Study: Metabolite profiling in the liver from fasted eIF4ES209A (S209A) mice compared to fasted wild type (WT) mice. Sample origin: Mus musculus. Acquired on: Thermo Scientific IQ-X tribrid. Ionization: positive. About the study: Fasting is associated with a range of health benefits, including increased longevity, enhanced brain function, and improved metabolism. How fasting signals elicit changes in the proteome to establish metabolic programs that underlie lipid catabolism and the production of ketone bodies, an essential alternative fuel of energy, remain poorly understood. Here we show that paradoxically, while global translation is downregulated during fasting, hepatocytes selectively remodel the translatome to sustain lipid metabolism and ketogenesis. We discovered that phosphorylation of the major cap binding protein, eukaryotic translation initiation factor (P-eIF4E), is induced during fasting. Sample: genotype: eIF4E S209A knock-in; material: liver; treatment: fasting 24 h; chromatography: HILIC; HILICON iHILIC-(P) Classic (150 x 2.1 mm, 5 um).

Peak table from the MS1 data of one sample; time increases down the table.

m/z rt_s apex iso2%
763.325 639 9.1e4 -
333.170 639 6.4e4 -
189.114 639 6.2e4 -
204.123 639 5.8e4 -
137.076 639 5.0e4 -
99.092 639 4.6e4 -
839.511 639 4.4e4 -
709.160 639 3.8e4 -
157.170 641 1.0e5 -
826.935 641 9.5e4 -
763.171 641 8.0e4 -
901.928 641 7.3e4 -
138.068 641 5.3e4 -
903.933 641 5.1e4 -
152.092 641 4.7e4 -
902.019 641 4.5e4 -
903.741 641 3.9e4 -
826.768 642 7.6e4 -
317.219 645 1.6e5 -
827.019 645 9.8e4 -
763.480 645 7.2e4 -
708.875 645 6.6e4 -
902.202 645 4.2e4 -
266.160 647 1.5e5 -
709.017 647 6.2e4 -
763.557 647 6.0e4 -
424.103 648 2.1e5 -
763.403 648 7.9e4 -
827.102 648 6.1e4 -
466.113 648 4.2e4 -
130.086 650 2.2e5 -
763.248 650 8.4e4 -
144.138 650 6.6e4 -
902.385 650 3.7e4 -
464.082 652 4.0e5 -
320.219 652 1.7e5 -
189.170 652 7.4e4 -
189.168 652 5.5e4 -
826.685 652 5.3e4 -
190.157 652 4.8e4 -
486.064 652 3.9e4 -
901.746 652 3.8e4 -
902.111 652 3.7e4 -
214.647 653 2.6e5 -
763.634 653 5.4e4 -
185.129 655 3.0e5 -
239.114 655 3.8e4 -
708.803 656 6.3e4 -
709.090 656 5.4e4 -
174.124 659 1.0e5 -
405.011 659 6.3e4 -
459.619 663 7.8e4 -
404.176 663 3.9e4 -
402.228 664 1.9e5 -
144.108 664 6.8e4 -
779.885 664 6.6e4 -
779.976 664 4.8e4 -
133.092 664 4.7e4 -
779.247 664 3.8e4 -
344.186 666 3.4e5 -
70.065 666 2.3e5 -
85.076 666 1.2e5 -
128.107 666 9.6e4 -
172.097 666 4.1e4 -
143.118 666 4.1e4 -
134.094 666 4.0e4 -
133.101 667 9.1e4 -
133.103 667 5.5e4 -
857.572 667 5.5e4 -
116.075 667 3.6e4 -
523.999 667 3.6e4 -
714.645 669 2.0e5 -
857.170 669 3.6e4 -
714.728 671 1.9e5 -
779.521 671 1.1e5 -
715.062 671 6.8e4 -
714.561 672 1.6e5 -
779.612 672 1.3e5 -
213.640 672 8.5e4 -
779.338 672 7.5e4 -
857.272 672 4.9e4 -
199.132 674 5.0e5 -
714.812 674 1.6e5 -
714.979 674 8.9e4 -
202.647 674 6.2e4 -
857.472 674 4.9e4 -
207.640 674 3.9e4 -
166.073 674 3.8e4 -
857.673 674 3.7e4 -
779.703 675 9.2e4 -
243.158 675 5.6e4 -
715.146 675 4.0e4 -
779.794 677 8.0e4 -
193.132 678 4.0e5 -
714.895 678 1.7e5 -
714.478 678 1.3e5 -
779.430 678 1.1e5 -
144.102 680 4.2e5 -
188.140 680 2.3e5 -
72.081 680 1.2e5 -
714.394 680 4.7e4 -
188.176 680 3.9e4 -
857.372 682 5.1e4 -
372.217 683 2.7e5 -
130.086 683 1.9e5 -
186.124 683 8.8e4 -
98.096 685 1.4e5 -
113.107 685 7.0e4 -
142.086 685 6.7e4 -
120.104 685 3.9e4 -
118.086 686 4.3e5 -
230.125 688 1.2e5 -
251.161 690 6.7e4 -
705.141 697 5.2e4 -
121.966 699 1.2e5 -
705.224 699 1.0e5 -
769.153 699 9.2e4 -
103.956 699 7.6e4 -
142.948 699 6.3e4 -
768.969 699 6.3e4 -
881.774 699 4.6e4 -
247.179 701 4.2e5 -
123.594 701 3.1e5 -
125.071 701 1.5e5 -
769.243 701 1.2e5 -
187.127 701 1.0e5 -
845.966 701 9.0e4 -
939.847 701 7.8e4 -
233.915 701 7.5e4 -
117.102 701 7.4e4 -
870.453 701 7.2e4 -
979.220 701 6.6e4 -
705.057 701 6.5e4 -
769.334 701 5.8e4 -
769.061 701 5.7e4 -
123.964 701 5.7e4 -
769.426 701 5.6e4 -
708.946 701 5.4e4 -
839.476 701 5.3e4 -
611.144 701 5.2e4 -
991.619 701 5.2e4 -
109.076 701 4.7e4 -
783.512 701 4.5e4 -
229.155 701 4.4e4 -
810.494 701 4.0e4 -
127.087 701 3.7e4 -
270.148 701 3.7e4 -
839.263 701 3.7e4 -
89.071 701 3.6e4 -
457.270 702 4.7e5 -
246.166 702 4.1e5 -
246.193 702 2.9e5 -
268.163 702 1.6e5 -
246.162 702 1.4e5 -
246.205 702 8.8e4 -
933.289 702 7.5e4 -
835.101 702 6.2e4 -
881.717 702 5.7e4 -
940.175 702 5.4e4 -
933.524 702 3.9e4 -
881.497 704 6.2e4 -
246.158 704 6.2e4 -
881.662 704 5.4e4 -
835.207 704 5.2e4 -
870.495 704 5.1e4 -
846.168 704 4.9e4 -
120.104 707 6.1e4 -
128.954 707 4.2e4 -
145.109 708 6.2e4 -
216.632 708 5.1e4 -
120.106 711 6.1e4 -
325.161 713 8.8e4 -
262.129 713 5.4e4 -
835.365 713 4.5e4 -
925.706 713 4.4e4 -
747.050 713 3.7e4 -
130.080 716 4.3e4 -
147.119 718 1.6e5 -
303.203 718 1.3e5 -
84.083 718 5.0e4 -
864.061 718 4.0e4 -
933.230 718 4.0e4 -
933.583 718 3.6e4 -
169.095 719 2.2e5 -
174.124 719 1.7e5 -
191.077 719 1.2e5 -
212.083 719 1.0e5 -
212.107 719 9.1e4 -
185.069 719 8.6e4 -
191.103 719 4.9e4 -
156.113 719 4.1e4 -
933.172 719 4.1e4 -
101.107 719 3.9e4 -
793.647 719 3.8e4 -
129.102 721 4.1e5 -
188.140 721 2.6e5 -
423.184 721 1.7e5 10
100.076 721 1.5e5 -
148.110 721 1.3e5 -
85.065 721 1.1e5 -
130.089 721 1.0e5 -
147.107 721 9.8e4 -
212.086 721 9.0e4 -
340.191 721 6.9e4 -
82.065 721 5.7e4 -
147.104 721 5.2e4 -
881.774 721 4.9e4 -
903.857 721 3.9e4 -
112.076 721 3.8e4 -
143.082 722 4.8e4 -
933.348 722 4.6e4 -
933.465 722 4.2e4 -
835.575 722 3.9e4 -
250.051 726 5.4e5 9
881.551 726 5.1e4 -
835.418 727 4.5e4 -
881.496 729 5.8e4 -
835.156 729 5.4e4 -
933.407 730 5.7e4 -
881.385 730 4.9e4 -
881.607 730 4.7e4 -
991.807 730 4.5e4 -
991.681 730 3.9e4 -
881.439 732 4.7e4 -
793.698 732 3.8e4 -
793.598 734 3.8e4 -
175.119 735 3.2e5 -
835.259 737 6.1e4 -
881.885 740 3.6e4 -
835.312 743 6.9e4 -
146.165 746 1.1e5 -
355.155 746 5.4e4 -
189.135 748 1.5e5 -
218.187 748 6.6e4 -
128.954 749 5.1e4 -
120.104 756 3.8e4 -
252.163 759 2.4e5 -
519.814 762 3.7e4 -
274.960 764 7.3e4 -
514.859 764 5.4e4 -
262.889 765 2.4e5 -
278.863 765 3.8e4 -
284.871 767 9.2e4 -
116.082 767 6.8e4 -
337.900 789 1.9e5 -
98.071 789 6.0e4 -
100.039 789 3.7e4 -
99.055 791 1.4e5 -
383.219 791 8.2e4 -
96.044 791 6.4e4 -
904.051 791 5.6e4 -
158.097 791 5.5e4 -
142.948 791 5.4e4 -
123.085 791 4.9e4 -
105.066 791 4.5e4 -
122.060 791 4.1e4 -
810.600 791 3.8e4 -
216.067 791 3.8e4 -
308.186 791 3.6e4 -
146.093 791 3.6e4 -
128.082 797 4.4e4 -
333.170 797 4.0e4 -
90.091 799 5.2e5 -
88.076 799 2.4e5 -
371.317 799 1.8e5 -
310.202 799 1.1e5 -
111.055 799 1.0e5 -
241.155 799 8.5e4 -
149.023 799 8.4e4 -
421.175 799 7.5e4 -
83.060 799 7.4e4 -
113.071 799 7.0e4 -
127.050 799 7.0e4 -
97.040 799 7.0e4 -
228.233 799 5.1e4 -
160.181 799 5.0e4 -
169.097 799 4.6e4 -
228.196 799 4.4e4 -
200.128 799 4.4e4 -
174.128 799 4.3e4 -
405.201 799 4.3e4 -
198.209 799 4.2e4 -
232.041 799 4.1e4 -
114.055 799 3.9e4 -
308.219 799 3.8e4 -
839.514 799 3.7e4 -
209.165 799 3.7e4 -
100.024 799 3.6e4 -
112.087 800 3.3e5 -
74.096 800 3.2e5 -
146.165 800 2.4e5 -
252.145 800 1.7e5 -
127.073 800 7.8e4 -
163.133 800 6.7e4 -
158.154 800 6.6e4 -
139.050 800 4.1e4 -
95.060 802 4.3e5 -
199.181 802 3.2e5 -
208.170 802 2.0e5 -
169.134 802 1.6e5 9
212.165 802 1.6e5 -
202.180 802 1.5e5 -
250.119 802 1.5e5 -
226.144 802 9.3e4 -
279.160 802 7.2e4 -
126.055 802 6.8e4 -
269.108 802 4.8e4 -
164.930 802 4.8e4 -
224.128 802 4.2e4 -
145.134 802 4.1e4 -
377.277 802 3.6e4 -
234.918 804 9.0e4 -
168.946 804 6.3e4 -
274.911 804 5.5e4 -
296.000 807 1.8e5 -
297.997 807 7.2e4 -
124.904 808 3.6e4 -
140.878 812 6.2e4 -
370.755 816 1.8e5 -
276.832 816 1.5e5 -
176.865 816 7.2e4 -
372.753 816 7.1e4 -
94.932 816 6.9e4 -
376.789 816 6.3e4 -
414.745 816 5.8e4 -
176.883 816 5.1e4 -
514.701 816 3.8e4 -
354.781 818 6.0e5 32
234.840 818 2.1e5 -
436.727 818 1.8e5 -
398.771 818 1.7e5 -
498.727 818 7.9e4 -
438.725 818 7.1e4 -
138.920 818 6.6e4 -
492.693 818 6.5e4 -
536.683 818 5.6e4 -
574.639 818 5.1e4 -
560.727 818 4.9e4 -
622.728 818 4.7e4 -
98.926 818 4.4e4 -
278.830 818 4.3e4 -
144.920 818 4.2e4 -
660.683 818 4.1e4 -
742.603 818 3.6e4 -
420.753 820 3.4e5 36
180.872 820 1.3e5 -
558.665 820 1.2e5 -
482.753 820 1.2e5 -
176.868 820 6.9e4 -
478.717 820 6.8e4 -
560.663 820 6.4e4 -
302.810 820 6.2e4 -
544.753 820 5.7e4 -
400.769 820 5.3e4 -
360.815 820 5.1e4 -
94.933 820 4.9e4 -
644.710 820 4.7e4 -
582.710 820 4.5e4 -
484.751 820 4.3e4 -
598.657 820 4.2e4 -
460.745 821 2.7e5 -
382.797 821 2.6e5 -
542.691 821 2.1e5 47
476.719 821 1.5e5 -
80.954 821 1.4e5 -
462.744 821 1.1e5 -
504.735 821 1.0e5 -
520.709 821 9.8e4 -
260.858 821 9.7e4 -
384.795 821 7.1e4 -
582.683 821 7.0e4 -
626.673 821 6.5e4 -
164.898 821 6.2e4 -
664.629 821 6.0e4 -
144.921 821 5.9e4 -
642.647 821 5.7e4 -
606.754 821 5.5e4 -
590.780 821 4.6e4 -
256.861 821 4.5e4 -
522.707 821 4.3e4 -
726.629 821 4.1e4 -
506.733 821 4.0e4 -
566.735 821 3.9e4 -
666.691 821 3.8e4 -
286.836 821 3.8e4 -
604.691 821 3.7e4 -
750.674 821 3.6e4 -
404.779 823 5.1e5 28
388.805 823 4.5e5 21
444.771 823 3.2e5 26
526.717 823 2.3e5 37
428.797 823 2.0e5 -
510.743 823 1.8e5 -
366.823 823 1.6e5 -
466.779 823 1.2e5 -
160.909 823 8.6e4 -
566.709 823 8.6e4 -
160.894 823 8.5e4 -
160.908 823 7.4e4 -
632.681 823 6.9e4 -
